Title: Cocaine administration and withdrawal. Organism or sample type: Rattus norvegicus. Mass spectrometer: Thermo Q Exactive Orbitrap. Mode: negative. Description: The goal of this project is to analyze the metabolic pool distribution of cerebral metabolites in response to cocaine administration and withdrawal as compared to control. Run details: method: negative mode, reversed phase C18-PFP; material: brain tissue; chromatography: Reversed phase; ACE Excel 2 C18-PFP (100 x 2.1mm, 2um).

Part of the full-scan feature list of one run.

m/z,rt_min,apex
397.3,4.34,7.9e3
211.2,4.34,6.4e3
944.8,4.34,5.9e3
445.3,4.35,9.1e3
329.3,4.36,5.9e3
745.1,4.37,2.0e4
242.2,4.37,1.2e4
226.2,4.37,1.2e4
227.2,4.37,1.0e4
351.2,4.37,8.1e3
342.1,4.37,5.8e3
252.1,4.38,1.1e4
229.0,4.39,1.7e4
431.2,4.39,5.9e3
391.0,4.40,1.6e4
413.2,4.40,1.3e4
206.2,4.40,1.3e4
496.5,4.40,7.9e3
615.2,4.40,7.1e3
637.2,4.40,7.0e3
331.3,4.41,3.1e4
297.3,4.41,1.3e4
313.0,4.41,6.3e3
297.2,4.42,1.5e4
346.1,4.42,1.4e4
330.3,4.42,7.0e3
795.9,4.43,7.4e3
955.4,4.44,3.0e4
970.7,4.45,1.6e4
808.4,4.45,6.5e3
235.2,4.45,2.6e4
493.2,4.45,2.5e4
187.1,4.45,1.4e4
304.2,4.45,1.4e4
466.3,4.45,1.1e4
188.1,4.45,1.1e4
154.2,4.45,9.6e3
239.1,4.46,7.6e3
467.3,4.46,6.1e3
808.8,4.47,7.2e3
355.2,4.48,1.1e4
338.3,4.48,6.9e3
944.2,4.48,1.2e4
354.2,4.48,6.1e3
943.6,4.49,1.8e4
954.4,4.49,5.7e3
955.0,4.50,1.8e4
795.7,4.50,6.5e3
550.3,4.51,8.0e3
235.3,4.52,3.0e4
515.3,4.52,2.5e4
528.4,4.52,1.3e4
598.8,4.52,1.1e4
621.2,4.52,7.3e3
704.4,4.52,6.3e3
908.6,4.52,6.2e3
449.3,4.52,5.7e3
424.3,4.53,2.0e4
981.5,4.53,5.7e3
355.2,4.53,3.2e4
166.1,4.53,2.5e4
439.0,4.53,1.1e4
167.0,4.53,1.1e4
461.3,4.53,1.1e4
392.3,4.53,9.5e3
650.3,4.53,6.1e3
444.3,4.54,2.7e4
367.3,4.54,9.2e3
425.2,4.55,8.8e3
341.2,4.56,2.3e4
952.1,4.56,1.6e4
761.4,4.56,1.3e4
436.3,4.56,7.6e3
264.3,4.56,6.6e3
634.2,4.56,6.0e3
174.3,4.57,8.7e3
211.1,4.58,1.9e4
215.2,4.58,1.2e4
283.2,4.58,1.0e4
505.3,4.58,9.0e3
356.8,4.58,8.9e3
388.3,4.58,6.7e3
246.2,4.58,5.6e3
403.3,4.59,1.3e4
212.1,4.59,6.1e3
477.3,4.60,6.5e3
476.3,4.60,5.9e3
419.0,4.61,5.8e3
262.0,4.62,1.6e4
264.1,4.62,6.7e3
474.3,4.63,1.2e4
366.2,4.63,8.2e3
278.3,4.63,7.5e3
239.2,4.63,3.8e4
621.5,4.63,3.1e4
310.4,4.63,7.7e3
643.4,4.63,7.5e3
297.2,4.63,7.3e3
452.2,4.64,1.3e4
424.3,4.64,8.3e3
